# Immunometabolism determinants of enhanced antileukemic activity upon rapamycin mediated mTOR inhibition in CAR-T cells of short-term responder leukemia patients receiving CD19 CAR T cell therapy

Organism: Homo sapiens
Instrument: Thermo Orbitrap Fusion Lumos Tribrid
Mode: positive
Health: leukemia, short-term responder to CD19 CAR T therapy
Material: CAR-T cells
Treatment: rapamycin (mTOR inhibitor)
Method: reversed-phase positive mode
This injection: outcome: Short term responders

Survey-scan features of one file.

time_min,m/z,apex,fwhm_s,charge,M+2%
14.01,548.2746,6.4e5,4,-,-
14.01,351.2528,5.5e5,59,-,-
14.01,467.3000,5.2e5,42,-,-
14.01,439.1941,3.9e5,17,-,-
14.01,153.1274,3.8e5,14,-,-
14.01,379.2112,3.4e5,15,-,-
14.01,194.1176,3.4e5,27,-,-
14.01,448.2908,3.2e5,6,-,-
14.02,255.2319,7.7e5,7,-,-
14.02,539.3203,4.0e5,71,-,-
14.02,222.1490,3.0e5,5,-,-
14.03,237.2214,5.3e5,6,-,-
14.03,321.2423,4.9e5,48,-,-
14.03,583.3459,3.2e5,20,-,-
14.03,363.2183,3.2e5,5,-,-
14.03,387.2373,2.8e5,8,-,-
14.03,579.3521,2.8e5,4,-,-
14.04,145.1012,3.5e5,14,-,-
14.05,327.0782,1.2e6,4,-,-
14.05,443.2632,5.3e5,71,-,-
14.05,184.1121,4.2e5,2,-,-
14.05,165.9829,4.0e5,121,-,-
14.05,167.0703,3.4e5,100,-,-
14.05,537.3044,2.9e5,10,-,-
14.06,395.1676,3.9e5,31,-,-
14.06,365.1573,3.6e5,6,-,-
14.06,101.5087,3.5e5,14,-,-
14.06,386.2902,3.3e5,11,-,-
14.06,244.1544,3.0e5,20,-,-
14.06,453.2839,2.9e5,6,-,-
14.07,524.2746,1.6e6,5,1,-
14.07,553.2993,3.3e5,3,-,-
14.07,196.0055,3.2e5,22,-,-
14.07,384.3110,3.1e5,11,-,-
14.07,451.2311,2.7e5,5,-,-
14.08,407.2420,5.6e5,60,-,-
14.08,716.3410,4.4e5,4,-,-
14.08,100.0137,4.1e5,7,-,-
14.08,597.3251,3.9e5,11,-,-
14.08,237.1114,3.5e5,4,-,-
